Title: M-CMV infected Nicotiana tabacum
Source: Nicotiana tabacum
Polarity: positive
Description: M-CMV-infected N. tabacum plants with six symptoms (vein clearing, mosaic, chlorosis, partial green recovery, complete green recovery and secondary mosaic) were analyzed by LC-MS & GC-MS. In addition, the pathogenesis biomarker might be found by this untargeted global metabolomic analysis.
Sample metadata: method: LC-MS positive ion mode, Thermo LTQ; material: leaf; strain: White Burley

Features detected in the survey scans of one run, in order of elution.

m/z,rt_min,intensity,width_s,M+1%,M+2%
309.4,2.56,1.3e4,4,-,-
389.5,2.57,2.5e4,4,-,-
230.1,2.57,1.7e4,3,-,-
127.1,2.58,1.8e4,24,-,-
637.7,2.59,1.3e4,1,38,-
92.0,2.60,2.2e4,10,-,-
536.1,2.60,1.3e4,3,-,-
180.1,2.61,7.0e4,39,-,-
280.1,2.61,6.3e4,23,-,-
215.0,2.61,3.3e4,2,-,-
252.1,2.61,2.3e4,2,-,-
235.2,2.61,2.2e4,3,-,-
355.2,2.61,2.1e4,2,-,-
236.9,2.61,1.8e4,2,-,-
256.2,2.61,1.4e4,5,-,-
219.1,2.62,4.9e4,2,-,-
179.1,2.62,4.1e4,2,-,-
220.1,2.62,2.9e4,3,-,-
392.9,2.62,2.0e4,2,-,-
143.1,2.62,1.9e4,44,-,-
240.2,2.62,1.4e4,3,-,-
403.3,2.62,1.2e4,6,-,-
409.2,2.62,5.0e4,2,34,-
225.1,2.62,1.8e4,3,-,-
456.2,2.62,1.6e4,2,-,-
461.5,2.62,1.5e4,2,-,-
540.4,2.62,1.3e4,4,32,-
291.3,2.63,5.4e4,2,-,-
221.1,2.63,5.4e4,2,-,-
284.2,2.63,3.9e4,2,-,-
450.2,2.63,3.1e4,2,-,-
306.3,2.63,2.1e4,2,-,-
222.2,2.63,1.6e4,3,-,-
283.4,2.63,1.4e4,3,-,-
261.3,2.63,1.4e4,2,-,-
576.4,2.63,1.2e4,2,-,-
290.6,2.64,3.0e4,4,-,-
303.1,2.64,2.0e4,2,-,-
229.1,2.64,1.5e4,9,-,-
285.1,2.64,1.4e4,3,-,-
582.1,2.64,1.2e4,2,-,-
365.2,2.64,1.2e4,3,-,-
556.4,2.64,1.1e4,2,-,-
254.1,2.64,4.6e4,2,26,-
211.2,2.64,4.6e4,2,-,-
299.9,2.64,4.5e4,2,-,-
190.2,2.64,4.1e4,2,-,-
559.0,2.64,3.7e4,2,33,-
436.9,2.64,2.7e4,1,41,-
357.4,2.64,2.6e4,3,-,-
428.2,2.64,2.5e4,2,31,-
299.4,2.64,2.4e4,4,-,-
336.2,2.64,2.3e4,3,-,-
406.2,2.64,2.2e4,4,-,-
440.1,2.64,1.9e4,2,-,-
426.2,2.64,1.9e4,2,-,-
427.1,2.64,1.8e4,2,-,-
435.7,2.64,1.8e4,2,-,-
437.8,2.64,1.7e4,3,-,-
82.2,2.64,1.6e4,4,-,-
557.1,2.64,1.6e4,3,-,-
401.4,2.64,1.6e4,4,-,-
356.3,2.64,1.4e4,4,-,-
580.4,2.64,1.3e4,3,56,-
395.1,2.64,1.3e4,4,-,-
350.7,2.64,1.2e4,3,-,-
544.4,2.64,1.1e4,2,39,-
324.2,2.65,5.9e4,2,27,-
575.1,2.65,4.5e4,3,52,-
329.3,2.65,4.3e4,2,-,-
374.0,2.65,4.3e4,2,-,-
434.1,2.65,3.1e4,2,-,-
577.1,2.65,2.7e4,4,-,-
443.1,2.65,2.0e4,3,32,-
442.1,2.65,1.7e4,2,-,-
344.2,2.65,1.4e4,2,-,-
516.4,2.65,1.4e4,4,-,-
328.4,2.65,1.3e4,6,-,-
259.2,2.65,1.1e4,6,-,-
594.2,2.66,2.2e4,2,-,-
407.3,2.66,2.0e4,2,31,-
318.7,2.66,1.9e4,2,-,-
408.7,2.66,1.5e4,2,-,-
604.0,2.66,1.2e4,3,-,-
291.1,2.66,5.3e4,4,-,-
609.3,2.66,4.5e4,2,46,-
591.2,2.66,3.9e4,3,-,-
605.3,2.66,3.6e4,2,-,-
217.1,2.66,3.4e4,3,-,-
628.4,2.66,3.2e4,3,49,26
573.4,2.66,3.1e4,2,-,-
381.3,2.66,2.6e4,3,-,-
382.2,2.66,2.4e4,2,-,-
272.2,2.66,2.3e4,3,-,-
597.3,2.66,2.3e4,4,-,-
615.2,2.66,2.0e4,2,48,-
257.4,2.66,2.0e4,2,-,-
611.4,2.66,1.9e4,3,-,-
774.1,2.66,1.9e4,3,-,-
600.8,2.66,1.8e4,2,-,-
613.8,2.66,1.7e4,2,-,-
598.2,2.66,1.5e4,2,-,-
593.1,2.66,1.4e4,2,-,-
433.4,2.66,1.4e4,4,-,-
644.1,2.66,1.3e4,1,-,-
346.8,2.66,1.3e4,3,-,-
414.3,2.66,1.2e4,2,-,-
373.2,2.66,1.2e4,4,-,-
384.3,2.67,5.6e4,2,-,-
258.1,2.67,3.6e4,3,-,-
245.1,2.67,3.3e4,2,-,-
413.3,2.67,2.5e4,3,-,-
621.4,2.67,2.2e4,4,-,-
453.6,2.67,2.0e4,2,-,-
596.9,2.67,2.0e4,4,-,-
456.6,2.67,1.7e4,2,-,-
610.0,2.67,1.5e4,2,-,-
452.9,2.67,1.4e4,8,-,-
568.8,2.67,1.3e4,3,-,-
383.2,2.67,1.2e4,3,-,-
622.1,2.68,6.5e4,2,-,-
206.2,2.68,5.6e4,2,-,-
608.4,2.68,3.5e4,3,-,-
216.1,2.68,3.1e4,4,-,-
423.3,2.68,2.2e4,3,20,-
268.2,2.68,2.1e4,3,-,-
458.4,2.68,1.8e4,4,-,-
457.0,2.68,1.6e4,2,-,-
455.8,2.68,1.5e4,2,-,-
333.9,2.68,1.4e4,2,-,-
595.6,2.68,1.2e4,4,-,-
354.3,2.68,1.2e4,2,-,-
627.4,2.68,1.2e4,1,-,-
183.2,2.68,3.8e4,4,-,-
316.0,2.68,3.0e4,3,31,-
363.3,2.68,2.9e4,12,-,-
302.1,2.68,2.8e4,4,-,-
485.2,2.68,1.5e4,3,34,-
143.1,2.69,2.1e4,34,-,-
536.2,2.69,1.9e4,2,-,-
284.4,2.69,1.2e4,3,-,-
191.1,2.70,2.9e4,4,-,-
179.2,2.70,1.5e4,5,-,-
193.1,2.70,1.2e4,6,-,-
333.1,2.71,4.9e4,2,-,-
499.1,2.71,3.4e4,2,33,-
334.2,2.71,2.6e4,2,-,-
115.2,2.71,2.3e4,7,-,-
357.5,2.72,5.0e4,2,-,-
295.3,2.72,4.0e4,3,-,-
348.3,2.72,3.9e4,3,25,-
210.0,2.72,2.8e4,6,-,-
713.7,2.72,1.9e4,2,-,-
189.1,2.72,1.5e4,6,-,-
232.1,2.72,1.4e4,5,-,-
448.2,2.72,1.3e4,3,-,-
195.0,2.73,4.7e4,5,-,-
194.1,2.73,2.1e4,5,-,-
212.2,2.73,1.8e4,4,-,-
235.2,2.73,1.5e4,4,-,-
292.2,2.73,1.2e4,5,-,-
414.3,2.73,2.7e4,2,-,-
155.1,2.74,1.8e4,5,-,-
172.1,2.74,1.7e4,6,-,-
86.2,2.74,1.4e4,7,-,-
457.4,2.74,1.4e4,3,-,-
452.1,2.74,1.2e4,3,-,-
165.0,2.75,2.2e4,6,-,-
190.1,2.75,2.2e4,5,-,-
440.2,2.75,1.8e4,3,-,-
237.2,2.75,1.2e4,5,-,-
441.3,2.76,1.8e4,2,-,-
213.0,2.76,1.6e4,5,-,-
178.1,2.76,1.6e4,7,-,-
310.2,2.76,1.4e4,4,-,-
287.0,2.76,3.2e4,6,-,-
500.5,2.76,1.8e4,3,-,-
326.1,2.76,1.8e4,2,-,-
439.4,2.76,1.6e4,3,-,-
503.1,2.76,1.3e4,4,-,-
330.2,2.76,1.3e4,2,-,-
360.1,2.76,1.2e4,2,-,-
265.2,2.76,1.2e4,3,-,-
385.3,2.76,1.2e4,1,-,-
331.1,2.77,4.3e4,3,-,-
484.1,2.77,2.8e4,9,52,-
378.4,2.77,2.5e4,2,-,-
377.4,2.77,2.5e4,2,-,-
655.1,2.77,1.9e4,2,-,-
504.2,2.77,1.4e4,3,-,-
394.0,2.77,1.3e4,1,-,-
384.2,2.77,1.2e4,3,-,-
423.2,2.77,1.2e4,2,-,-
508.2,2.77,4.5e4,2,-,-
272.1,2.77,4.0e4,3,-,-
509.8,2.77,3.1e4,2,-,-
651.3,2.77,2.8e4,2,-,-
498.1,2.77,2.6e4,3,-,-
368.0,2.77,2.5e4,2,-,-
855.9,2.77,2.4e4,2,-,-
589.9,2.77,2.2e4,3,-,-
486.1,2.77,2.1e4,3,-,-
618.7,2.77,2.0e4,3,-,-
415.4,2.77,2.0e4,2,-,-
878.0,2.77,1.8e4,2,-,-
593.9,2.77,1.5e4,2,-,-
738.2,2.77,1.5e4,2,-,-
361.3,2.77,1.5e4,2,-,-
538.4,2.77,1.3e4,2,-,-
362.2,2.77,1.2e4,4,-,-
424.4,2.77,1.2e4,3,-,-
230.6,2.78,6.9e4,2,-,-
853.8,2.78,5.6e4,2,37,-
233.0,2.78,4.8e4,3,-,-
849.7,2.78,4.0e4,1,-,-
420.8,2.78,3.6e4,2,-,-
283.0,2.78,3.2e4,3,-,-
477.3,2.78,3.0e4,3,-,-
654.1,2.78,2.2e4,2,-,-
422.7,2.78,2.1e4,2,-,-
387.0,2.78,2.0e4,2,-,-
385.9,2.78,1.8e4,2,-,-
487.1,2.78,1.7e4,2,-,-
655.6,2.78,1.4e4,4,-,-
333.9,2.78,1.4e4,3,-,-
154.2,2.78,1.4e4,2,-,-
822.8,2.78,1.4e4,2,-,-
381.4,2.78,1.3e4,4,-,-
612.4,2.78,1.2e4,4,-,-
351.0,2.79,5.2e4,2,-,-
419.5,2.79,3.5e4,3,-,-
284.0,2.79,3.4e4,3,-,-
274.2,2.79,2.4e4,4,-,-
596.2,2.79,2.3e4,2,34,-
380.1,2.79,2.3e4,2,-,-
640.6,2.79,2.1e4,5,-,-
578.4,2.79,2.0e4,5,-,-
489.4,2.79,1.9e4,2,-,-
653.2,2.79,1.8e4,2,-,-
383.3,2.79,1.7e4,3,-,-
315.5,2.79,1.5e4,2,-,-
996.9,2.79,1.4e4,3,-,-
386.3,2.79,1.3e4,2,-,-
483.3,2.79,1.2e4,4,-,-
482.1,2.79,1.2e4,4,-,-
449.5,2.79,1.2e4,2,-,-
427.6,2.79,4.4e4,3,18,-
339.3,2.79,2.5e4,2,-,-
476.7,2.79,1.8e4,2,-,-
332.1,2.79,1.4e4,5,-,-
367.3,2.79,1.3e4,4,-,-
282.2,2.80,3.9e4,2,-,-
379.2,2.80,3.6e4,2,-,-
320.9,2.80,3.3e4,4,-,-
464.2,2.80,1.4e4,3,-,-
488.4,2.80,1.4e4,3,-,-
374.1,2.81,5.9e4,2,-,-
295.1,2.81,2.2e4,6,-,-
570.1,2.81,2.0e4,2,-,-
353.1,2.81,1.9e4,3,-,-
437.3,2.81,1.6e4,3,-,-
324.5,2.81,1.6e4,5,-,-
641.4,2.81,1.3e4,3,-,-
441.1,2.81,1.1e4,11,-,-
161.1,2.82,3.0e4,12,-,-
424.1,2.82,2.9e4,2,-,-
358.3,2.82,2.0e4,3,-,-
411.4,2.82,3.6e4,2,31,-
429.4,2.82,1.9e4,3,-,-
175.1,2.82,1.6e4,6,-,-
403.5,2.82,1.3e4,3,-,-
335.2,2.82,1.2e4,3,-,-
295.4,2.83,3.7e4,7,-,-
266.1,2.83,3.2e4,2,-,-
375.3,2.83,2.1e4,3,-,-
434.1,2.83,1.9e4,4,-,-
309.2,2.83,1.4e4,6,-,-
329.4,2.83,1.4e4,3,-,-
312.2,2.84,5.0e4,2,-,-
174.1,2.84,4.0e4,4,-,-
317.3,2.84,1.9e4,2,-,-
183.1,2.84,2.4e4,12,-,-
340.3,2.85,5.2e4,2,37,13
236.1,2.85,2.4e4,17,-,-
86.2,2.85,2.3e4,12,-,-
435.3,2.85,1.2e4,3,-,-
337.2,2.85,1.1e4,4,-,-
425.4,2.86,3.8e4,2,31,-
339.2,2.86,2.8e4,3,-,-
303.5,2.86,1.9e4,10,-,-
188.1,2.87,3.3e4,5,-,-
242.1,2.87,1.1e4,8,-,-
287.1,2.87,5.2e4,4,-,-
361.3,2.87,2.5e4,2,-,-
362.2,2.87,1.7e4,3,-,-
108.0,2.87,1.2e4,47,-,-
562.8,2.88,4.4e4,2,27,-
564.2,2.88,1.7e4,2,-,-
271.1,2.88,1.3e4,12,-,-
355.1,2.89,1.4e4,3,-,-
373.2,2.89,1.2e4,3,-,-
416.3,2.89,2.7e4,2,32,-
286.3,2.89,1.9e4,3,-,-
440.2,2.89,1.6e4,6,-,-
125.0,2.89,1.5e4,26,-,-
292.2,2.89,1.4e4,3,-,-
121.0,2.89,1.3e4,12,-,-
368.1,2.89,1.2e4,2,-,-
222.1,2.90,3.1e4,2,-,-
178.1,2.90,2.4e4,4,-,-
326.2,2.90,2.3e4,2,-,-
149.1,2.90,2.1e4,26,-,-
395.2,2.90,1.9e4,4,-,-
402.4,2.90,1.6e4,3,34,-
256.2,2.90,1.6e4,6,-,-
227.1,2.90,1.5e4,6,-,-
311.4,2.90,1.4e4,3,-,-
538.1,2.90,1.3e4,4,-,-
430.3,2.90,1.2e4,2,-,-
229.1,2.90,1.2e4,2,-,-
419.4,2.90,1.1e4,2,-,-
166.1,2.91,5.7e4,3,-,-
705.4,2.91,5.0e4,2,38,-
317.3,2.91,2.9e4,2,-,-
313.5,2.91,2.7e4,6,-,-
392.1,2.91,2.4e4,7,-,-
230.1,2.91,2.4e4,2,-,-
248.2,2.91,1.8e4,3,-,-
348.0,2.91,1.5e4,3,-,-
578.6,2.91,1.4e4,5,61,27
129.1,2.92,1.9e4,12,-,-
284.2,2.92,1.1e4,4,-,-
239.1,2.92,1.7e4,4,-,-
240.1,2.92,1.6e4,4,-,-
226.1,2.92,1.5e4,6,-,-
522.3,2.92,1.5e4,2,-,-
583.6,2.93,1.8e4,2,-,-
423.2,2.94,4.8e4,2,-,-
445.2,2.94,3.7e4,2,30,-
85.1,2.94,3.0e4,12,-,-
162.1,2.94,1.8e4,5,-,-
314.3,2.94,1.2e4,5,-,-
346.2,2.95,1.4e4,3,-,-
448.2,2.95,1.4e4,3,-,-
365.2,2.95,4.8e4,2,-,-
296.1,2.95,2.7e4,7,-,-
536.1,2.95,1.5e4,11,-,-
289.3,2.96,1.8e4,2,-,-
360.3,2.96,1.5e4,4,-,-
462.3,2.96,1.3e4,12,-,-
124.0,2.97,6.5e4,25,-,-
295.2,2.97,3.3e4,3,-,-
263.0,2.97,2.9e4,2,-,-
399.2,2.97,2.7e4,2,33,-
251.2,2.97,2.2e4,2,-,-
364.2,2.97,1.7e4,3,-,-
431.1,2.97,2.1e4,4,-,-
512.7,2.97,1.3e4,3,-,-
575.0,2.97,1.3e4,3,-,-
120.0,2.97,1.2e4,26,-,-
359.3,2.98,2.0e4,5,-,-
289.8,2.98,1.8e4,5,-,-
529.8,2.98,1.6e4,3,-,-
574.1,2.98,1.5e4,3,-,-
790.9,2.98,1.4e4,3,-,-
789.0,2.98,1.3e4,1,-,-
633.8,2.98,1.3e4,3,-,-
369.1,2.98,1.2e4,3,-,-
512.3,2.98,1.2e4,2,-,-
735.6,2.98,1.2e4,2,-,-
275.9,2.99,4.8e4,3,-,-
319.0,2.99,3.5e4,3,25,19
590.0,2.99,2.7e4,2,46,-
524.9,2.99,2.3e4,2,-,-
511.0,2.99,2.2e4,2,42,-
588.0,2.99,2.1e4,2,-,-
425.8,2.99,1.8e4,3,-,-
318.1,2.99,1.8e4,2,-,-
586.0,2.99,1.7e4,2,-,-
482.3,2.99,1.7e4,2,-,-
573.1,2.99,1.4e4,2,-,-
788.1,2.99,1.4e4,3,-,-
588.9,2.99,1.4e4,3,-,-
613.7,2.99,1.3e4,2,-,-
531.9,2.99,1.2e4,2,-,-
316.7,2.99,4.7e4,2,-,-
277.2,2.99,4.4e4,2,-,-
521.5,2.99,3.8e4,4,-,-
375.0,2.99,3.1e4,3,-,-
784.9,2.99,1.9e4,2,-,-
504.1,2.99,1.6e4,5,-,-
82.2,2.99,1.6e4,3,-,-
789.9,2.99,1.4e4,2,-,-
732.3,2.99,1.4e4,2,-,-
612.2,2.99,1.2e4,5,-,-
216.1,3.00,3.5e4,3,-,-
632.0,3.00,2.9e4,3,45,-
629.8,3.00,2.4e4,5,-,-
290.1,3.00,1.6e4,3,-,-
509.2,3.00,1.4e4,3,-,-
